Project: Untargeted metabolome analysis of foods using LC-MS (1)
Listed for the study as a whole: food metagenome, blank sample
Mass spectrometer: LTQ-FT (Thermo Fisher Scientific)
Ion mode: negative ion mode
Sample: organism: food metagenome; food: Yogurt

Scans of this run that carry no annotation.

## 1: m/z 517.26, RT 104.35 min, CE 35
(265.137,2%)
(403.354,4%)
(433.414,5%)
(456.750,2%)
(463.385,100%)
(471.284,6%)
(472.540,3%)
(475.275,3%)
(479.278,4%)
(481.488,5%)
(482.322,2%)
(498.773,8%)
(499.378,5%)
(501.213,7%)
(502.407,3%)

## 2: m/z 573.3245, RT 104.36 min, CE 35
(519.479,100%)
(520.457,60%)
(530.311,2%)
(535.802,2%)
(555.401,3%)

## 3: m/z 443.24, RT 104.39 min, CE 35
(130.898,22%)
(229.135,26%)
(257.877,20%)
(293.298,20%)
(311.116,27%)
(344.943,21%)
(353.330,100%)
(367.323,24%)
(368.900,34%)
(371.246,25%)
(383.382,38%)
(385.381,61%)
(388.680,64%)
(389.371,29%)
(398.398,21%)
(399.438,85%)
(400.353,23%)
(425.422,96%)

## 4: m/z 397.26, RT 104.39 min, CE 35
(253.161,4%)
(265.200,6%)
(291.197,6%)
(312.381,9%)
(313.306,10%)
(315.230,9%)
(323.052,9%)
(335.315,50%)
(337.335,7%)
(339.406,37%)
(343.311,100%)
(351.415,19%)
(353.411,31%)
(361.225,6%)
(379.309,56%)
(380.226,8%)
(381.692,6%)
(388.924,6%)

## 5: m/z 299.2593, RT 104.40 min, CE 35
(184.978,4%)
(237.172,3%)
(239.142,3%)
(253.287,100%)
(255.319,12%)
(281.239,21%)
(283.208,3%)

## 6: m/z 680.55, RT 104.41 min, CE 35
(277.277,25%)
(284.245,17%)
(351.657,32%)
(406.439,22%)
(463.464,15%)
(578.497,17%)
(600.916,38%)
(605.706,20%)
(607.159,44%)
(617.547,28%)
(626.508,21%)
(644.211,100%)
(648.639,14%)
(650.831,20%)
(652.850,26%)
(661.809,80%)
(662.835,85%)
(664.023,17%)

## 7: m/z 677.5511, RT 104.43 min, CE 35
(474.923,16%)
(509.215,12%)
(545.003,15%)
(577.209,15%)
(578.626,18%)
(589.171,20%)
(602.685,17%)
(603.780,12%)
(613.228,19%)
(615.629,55%)
(623.356,24%)
(631.640,13%)
(633.092,23%)
(634.421,18%)
(640.697,32%)
(641.428,51%)
(659.660,100%)
(660.349,12%)

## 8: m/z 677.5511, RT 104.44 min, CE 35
(271.295,21%)
(405.379,15%)
(491.840,14%)
(598.059,17%)
(603.851,21%)
(605.647,22%)
(615.206,22%)
(616.671,57%)
(617.524,22%)
(619.655,31%)
(621.792,37%)
(625.445,17%)
(633.569,21%)
(635.625,40%)
(643.331,54%)
(644.261,19%)
(661.159,100%)
(661.781,79%)

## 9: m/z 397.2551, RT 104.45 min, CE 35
(134.932,4%)
(209.139,5%)
(254.093,6%)
(281.193,5%)
(323.276,12%)
(327.306,6%)
(333.217,7%)
(334.771,9%)
(339.334,43%)
(343.420,100%)
(353.372,19%)
(354.023,9%)
(360.721,5%)
(361.404,13%)
(377.283,6%)
(379.230,44%)
(379.856,8%)
(382.085,6%)

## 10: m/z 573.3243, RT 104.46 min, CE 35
(519.466,100%)
(520.477,50%)
(555.702,3%)

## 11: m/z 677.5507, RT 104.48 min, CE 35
(350.870,5%)
(461.563,6%)
(577.477,5%)
(579.821,4%)
(590.232,8%)
(593.108,17%)
(597.547,6%)
(603.577,10%)
(613.179,20%)
(616.051,24%)
(619.553,6%)
(623.734,7%)
(631.631,17%)
(632.900,8%)
(640.327,5%)
(641.331,49%)
(659.555,100%)
(660.577,12%)

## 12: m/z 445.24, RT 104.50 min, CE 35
(281.223,32%)
(289.002,43%)
(335.279,46%)
(339.166,27%)
(341.254,24%)
(355.347,67%)
(371.120,36%)
(381.250,31%)
(383.293,35%)
(385.322,26%)
(387.428,21%)
(388.436,53%)
(389.424,57%)
(398.195,22%)
(401.159,99%)
(407.412,36%)
(409.053,51%)
(427.114,100%)

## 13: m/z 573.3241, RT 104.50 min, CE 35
(305.361,3%)
(507.509,3%)
(513.580,2%)
(519.471,89%)
(520.558,100%)
(521.503,63%)
(531.646,5%)
(539.245,5%)
(556.334,4%)
(557.681,2%)

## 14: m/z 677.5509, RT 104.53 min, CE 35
(267.838,6%)
(382.870,13%)
(483.086,12%)
(493.501,10%)
(574.044,7%)
(576.098,6%)
(583.391,14%)
(593.522,19%)
(609.234,35%)
(613.089,10%)
(615.620,60%)
(618.378,9%)
(629.769,17%)
(631.458,12%)
(633.598,21%)
(641.790,17%)
(659.653,100%)
(662.480,12%)

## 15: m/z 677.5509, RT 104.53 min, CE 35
(337.029,11%)
(363.383,16%)
(539.187,10%)
(555.143,32%)
(575.516,21%)
(579.969,11%)
(591.989,26%)
(598.537,28%)
(599.613,10%)
(607.474,18%)
(616.840,31%)
(617.633,18%)
(625.466,10%)
(634.566,10%)
(635.711,39%)
(643.626,30%)
(661.597,100%)
(662.409,38%)

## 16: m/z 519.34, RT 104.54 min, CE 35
(265.136,23%)
(266.092,4%)
(461.211,2%)
(463.390,21%)
(465.389,21%)
(473.340,2%)
(474.529,2%)
(475.409,36%)
(476.455,14%)
(477.530,3%)
(481.203,2%)
(501.423,100%)
(502.450,42%)
(503.449,43%)
(504.581,14%)

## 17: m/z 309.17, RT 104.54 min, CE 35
(94.997,2%)
(96.867,100%)
(122.889,3%)
(177.114,2%)
(225.233,10%)
(233.033,4%)
(245.147,5%)
(249.166,9%)
(253.003,3%)
(263.165,3%)
(265.125,13%)
(267.287,8%)
(280.941,7%)
(291.296,15%)

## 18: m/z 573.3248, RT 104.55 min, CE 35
(519.423,100%)
(520.483,70%)
(555.414,5%)

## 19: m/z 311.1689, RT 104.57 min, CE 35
(170.003,4%)
(183.000,100%)
(184.031,16%)
(197.098,10%)
(198.092,7%)
(210.956,4%)
(212.052,4%)
(225.080,3%)
(226.030,4%)
(239.151,4%)
(247.310,5%)
(249.264,3%)
(267.169,8%)
(293.209,9%)

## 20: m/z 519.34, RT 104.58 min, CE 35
(265.073,15%)
(266.248,2%)
(435.154,2%)
(463.359,19%)
(465.389,17%)
(473.468,4%)
(475.489,29%)
(476.449,14%)
(477.458,2%)
(500.444,2%)
(501.473,100%)
(502.472,39%)
(503.511,34%)
(504.495,21%)

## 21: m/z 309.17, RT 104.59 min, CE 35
(96.911,100%)
(99.023,3%)
(152.107,2%)
(208.232,4%)
(209.219,6%)
(225.132,3%)
(235.066,3%)
(237.192,2%)
(247.262,4%)
(249.152,8%)
(251.093,5%)
(265.321,15%)
(291.241,18%)

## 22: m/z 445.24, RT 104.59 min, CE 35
(224.945,16%)
(311.267,16%)
(353.274,33%)
(355.278,18%)
(357.400,29%)
(365.063,19%)
(375.265,19%)
(381.213,22%)
(387.346,44%)
(388.409,67%)
(389.349,68%)
(401.360,100%)
(408.417,17%)
(409.477,33%)
(413.308,16%)
(426.409,27%)
(427.259,99%)
(429.421,19%)

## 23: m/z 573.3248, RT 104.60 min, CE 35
(340.217,2%)
(405.468,2%)
(467.456,2%)
(501.447,2%)
(517.808,3%)
(519.459,100%)
(520.440,78%)
(521.495,68%)
(529.124,3%)
(539.327,10%)
(556.441,3%)
(557.425,4%)

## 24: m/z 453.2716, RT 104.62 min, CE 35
(407.305,100%)
(434.650,4%)
(435.339,8%)

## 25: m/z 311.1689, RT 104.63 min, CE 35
(96.916,3%)
(170.000,3%)
(182.986,100%)
(184.041,15%)
(197.040,15%)
(198.053,6%)
(226.284,4%)
(239.209,7%)
(247.305,6%)
(248.217,2%)
(267.201,6%)
(293.238,8%)

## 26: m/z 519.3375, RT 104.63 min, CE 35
(265.122,17%)
(433.781,3%)
(463.371,17%)
(465.450,14%)
(473.377,4%)
(475.473,33%)
(476.383,14%)
(501.454,100%)
(502.518,44%)
(503.452,34%)
(504.537,15%)

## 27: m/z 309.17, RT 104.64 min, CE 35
(94.893,5%)
(122.887,20%)
(145.947,7%)
(180.964,9%)
(196.920,5%)
(223.137,6%)
(225.284,13%)
(235.043,6%)
(237.300,15%)
(241.246,13%)
(249.213,9%)
(250.945,9%)
(265.128,53%)
(267.252,5%)
(273.259,7%)
(281.057,20%)
(291.244,100%)
(293.200,18%)

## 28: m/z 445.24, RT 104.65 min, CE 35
(151.005,14%)
(338.984,13%)
(341.314,19%)
(353.409,57%)
(355.070,20%)
(371.311,21%)
(381.113,53%)
(387.660,43%)
(388.428,22%)
(389.410,42%)
(390.817,24%)
(401.207,47%)
(402.089,20%)
(408.366,14%)
(413.389,24%)
(414.340,30%)
(415.340,12%)
(426.984,100%)

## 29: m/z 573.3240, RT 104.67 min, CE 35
(519.504,100%)

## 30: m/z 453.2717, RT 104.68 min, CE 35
(407.386,100%)
(435.372,6%)

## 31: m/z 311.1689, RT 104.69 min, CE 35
(96.878,3%)
(170.013,4%)
(182.973,100%)
(184.018,15%)
(197.104,16%)
(198.093,4%)
(225.085,5%)
(226.161,3%)
(239.089,7%)
(247.291,6%)
(267.303,5%)
(293.182,8%)

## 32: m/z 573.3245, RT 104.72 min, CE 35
(519.458,100%)
(555.533,2%)

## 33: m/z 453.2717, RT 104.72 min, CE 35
(395.064,2%)
(407.327,100%)
(434.487,3%)
(435.278,7%)

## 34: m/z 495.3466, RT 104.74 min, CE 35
(264.785,8%)
(283.195,5%)
(411.439,12%)
(427.455,8%)
(431.056,32%)
(436.259,6%)
(437.286,37%)
(449.334,12%)
(450.477,9%)
(451.344,25%)
(457.174,4%)
(459.191,30%)
(475.155,6%)
(476.684,14%)
(477.522,100%)
(478.239,6%)
(479.232,12%)
(480.330,13%)

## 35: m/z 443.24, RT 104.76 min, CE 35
(255.309,9%)
(337.137,15%)
(353.375,23%)
(362.982,13%)
(363.659,21%)
(368.706,8%)
(371.392,13%)
(375.135,14%)
(382.393,14%)
(385.299,9%)
(387.363,100%)
(388.439,11%)
(389.407,13%)
(397.231,11%)
(399.418,23%)
(407.408,17%)
(415.491,22%)
(425.368,19%)

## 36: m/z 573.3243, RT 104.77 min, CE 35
(519.447,100%)
(555.561,4%)

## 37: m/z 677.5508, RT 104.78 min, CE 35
(307.202,17%)
(339.177,15%)
(403.187,13%)
(404.429,15%)
(591.964,31%)
(605.444,22%)
(614.377,25%)
(615.665,74%)
(616.871,33%)
(617.785,33%)
(621.940,23%)
(632.354,30%)
(633.455,27%)
(634.771,14%)
(659.763,100%)
(660.678,96%)
(661.820,29%)
(675.713,43%)

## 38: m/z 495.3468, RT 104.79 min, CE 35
(241.131,4%)
(241.765,4%)
(243.049,9%)
(315.030,3%)
(369.292,6%)
(389.271,6%)
(393.274,4%)
(395.151,6%)
(407.319,4%)
(431.203,38%)
(449.489,15%)
(450.737,9%)
(451.512,20%)
(459.398,10%)
(477.393,100%)
(478.554,12%)
(479.341,14%)
(480.206,3%)

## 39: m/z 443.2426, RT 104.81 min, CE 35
(181.214,9%)
(277.088,14%)
(337.317,20%)
(353.413,38%)
(363.333,32%)
(369.199,12%)
(381.456,12%)
(387.452,100%)
(388.723,8%)
(396.453,8%)
(398.205,13%)
(399.274,42%)
(405.378,8%)
(407.196,28%)
(409.141,9%)
(415.350,10%)
(424.408,33%)
(425.329,27%)

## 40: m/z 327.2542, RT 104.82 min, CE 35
(185.060,6%)
(186.064,3%)
(199.031,4%)
(212.952,7%)
(226.970,2%)
(239.210,3%)
(255.272,100%)
(265.319,10%)
(283.340,4%)
(309.285,22%)

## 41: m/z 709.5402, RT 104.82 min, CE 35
(387.437,100%)
(412.383,2%)
(624.950,5%)
(637.624,4%)
(653.301,3%)
(654.154,2%)
(655.471,16%)
(665.359,4%)
(673.395,5%)
(690.876,8%)
(691.803,5%)

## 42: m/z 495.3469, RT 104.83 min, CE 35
(241.206,4%)
(243.223,3%)
(322.261,4%)
(405.181,4%)
(415.311,4%)
(431.055,16%)
(432.674,3%)
(433.469,31%)
(437.351,14%)
(449.330,14%)
(451.443,14%)
(453.132,5%)
(457.205,3%)
(459.377,12%)
(477.350,100%)
(478.506,11%)
(479.195,6%)
(480.289,3%)

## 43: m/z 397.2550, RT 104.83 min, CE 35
(209.183,3%)
(233.027,4%)
(269.209,5%)
(279.193,9%)
(289.001,7%)
(323.082,6%)
(325.367,100%)
(329.352,6%)
(332.407,4%)
(339.210,47%)
(343.352,89%)
(351.330,38%)
(354.147,8%)
(355.379,4%)
(361.358,5%)
(367.329,5%)
(369.069,9%)
(379.311,83%)

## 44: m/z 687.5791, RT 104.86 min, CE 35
(641.695,100%)

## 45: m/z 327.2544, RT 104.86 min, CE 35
(182.980,2%)
(185.008,6%)
(186.147,2%)
(199.137,7%)
(212.963,2%)
(249.291,2%)
(255.316,100%)
(265.314,5%)
(267.134,2%)
(281.332,5%)
(291.359,3%)
(309.251,26%)

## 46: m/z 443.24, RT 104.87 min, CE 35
(151.060,14%)
(335.333,25%)
(337.128,31%)
(353.259,28%)
(357.242,29%)
(359.063,17%)
(363.381,92%)
(369.316,21%)
(382.421,26%)
(388.284,37%)
(389.252,62%)
(398.281,36%)
(399.359,100%)
(407.322,25%)
(415.762,17%)
(423.357,19%)
(424.495,47%)
(425.374,77%)

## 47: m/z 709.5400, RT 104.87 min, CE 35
(387.467,100%)
(621.297,3%)
(649.717,5%)
(655.387,12%)
(665.051,5%)
(666.056,3%)
(691.061,13%)
(692.103,4%)

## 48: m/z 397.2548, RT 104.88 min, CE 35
(169.161,8%)
(181.135,6%)
(264.907,7%)
(293.232,8%)
(302.997,10%)
(309.186,10%)
(317.281,9%)
(325.369,62%)
(327.665,9%)
(329.160,25%)
(334.211,7%)
(335.370,74%)
(337.085,7%)
(339.223,43%)
(352.740,24%)
(359.311,10%)
(361.401,30%)
(379.438,100%)

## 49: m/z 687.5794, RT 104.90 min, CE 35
(641.770,100%)

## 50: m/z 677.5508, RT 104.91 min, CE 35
(347.299,16%)
(399.039,24%)
(401.321,10%)
(529.446,14%)
(575.456,31%)
(597.731,22%)
(605.257,14%)
(608.992,10%)
(615.802,58%)
(623.487,24%)
(631.524,30%)
(632.451,15%)
(633.699,28%)
(639.252,11%)
(641.365,29%)
(642.002,11%)
(658.899,73%)
(659.683,100%)

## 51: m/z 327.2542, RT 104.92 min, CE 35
(183.977,3%)
(185.042,7%)
(237.006,2%)
(255.262,100%)
(283.149,14%)
(308.797,7%)
(311.371,2%)

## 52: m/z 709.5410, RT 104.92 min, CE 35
(387.400,100%)
(636.088,2%)
(646.784,2%)
(653.563,4%)
(654.870,5%)
(655.524,15%)
(665.346,6%)
(673.524,2%)
(691.027,8%)
(691.895,4%)

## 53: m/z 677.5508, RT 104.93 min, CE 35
(349.343,9%)
(441.351,10%)
(479.219,15%)
(549.478,14%)
(557.447,17%)
(567.015,9%)
(579.386,9%)
(616.735,18%)
(617.589,35%)
(619.224,12%)
(619.995,17%)
(625.673,11%)
(633.218,37%)
(643.596,10%)
(649.641,11%)
(660.757,53%)
(661.774,100%)
(663.387,26%)

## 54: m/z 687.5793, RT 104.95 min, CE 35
(641.698,100%)

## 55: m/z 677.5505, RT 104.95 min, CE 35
(311.224,6%)
(457.461,6%)
(513.329,6%)
(553.778,5%)
(605.799,5%)
(614.662,6%)
(615.817,22%)
(619.334,7%)
(623.557,7%)
(631.700,11%)
(633.215,11%)
(633.913,5%)
(636.071,6%)
(639.168,6%)
(641.626,11%)
(647.610,8%)
(659.627,100%)
(660.453,5%)

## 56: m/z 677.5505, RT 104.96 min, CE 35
(311.323,11%)
(349.248,9%)
(397.244,7%)
(443.298,9%)
(476.682,9%)
(504.746,11%)
(580.040,10%)
(615.342,13%)
(616.651,14%)
(617.722,13%)
(619.769,12%)
(621.575,17%)
(633.439,25%)
(634.842,13%)
(635.565,10%)
(649.964,8%)
(660.652,40%)
(661.664,100%)

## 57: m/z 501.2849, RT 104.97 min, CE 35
(179.099,5%)
(261.995,3%)
(353.296,3%)
(389.476,76%)
(417.287,3%)
(421.485,3%)
(427.343,4%)
(429.332,7%)
(438.490,4%)
(447.270,100%)
(449.395,5%)
(455.310,5%)
(457.444,11%)
(459.145,8%)
(465.128,5%)
(483.117,31%)
(483.771,3%)
(499.435,5%)

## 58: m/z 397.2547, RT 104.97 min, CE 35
(150.988,7%)
(178.948,8%)
(239.304,5%)
(241.276,4%)
(293.167,8%)
(311.236,10%)
(313.311,12%)
(315.250,9%)
(323.351,9%)
(325.273,32%)
(328.911,5%)
(337.192,6%)
(339.242,72%)
(343.354,100%)
(353.347,43%)
(361.326,6%)
(367.390,13%)
(378.688,13%)

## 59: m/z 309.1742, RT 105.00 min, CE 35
(97.943,7%)
(122.961,19%)
(123.856,5%)
(125.113,6%)
(153.024,6%)
(189.023,4%)
(209.182,7%)
(225.160,17%)
(241.194,10%)
(245.238,8%)
(247.104,8%)
(251.221,10%)
(261.320,8%)
(266.112,4%)
(273.309,4%)
(281.310,35%)
(291.285,100%)
(293.300,4%)

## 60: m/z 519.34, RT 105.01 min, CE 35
(265.172,11%)
(459.270,3%)
(463.375,13%)
(465.425,11%)
(475.351,33%)
(476.358,14%)
(477.444,3%)
(501.427,100%)
(502.513,33%)
(503.440,37%)
(504.512,16%)
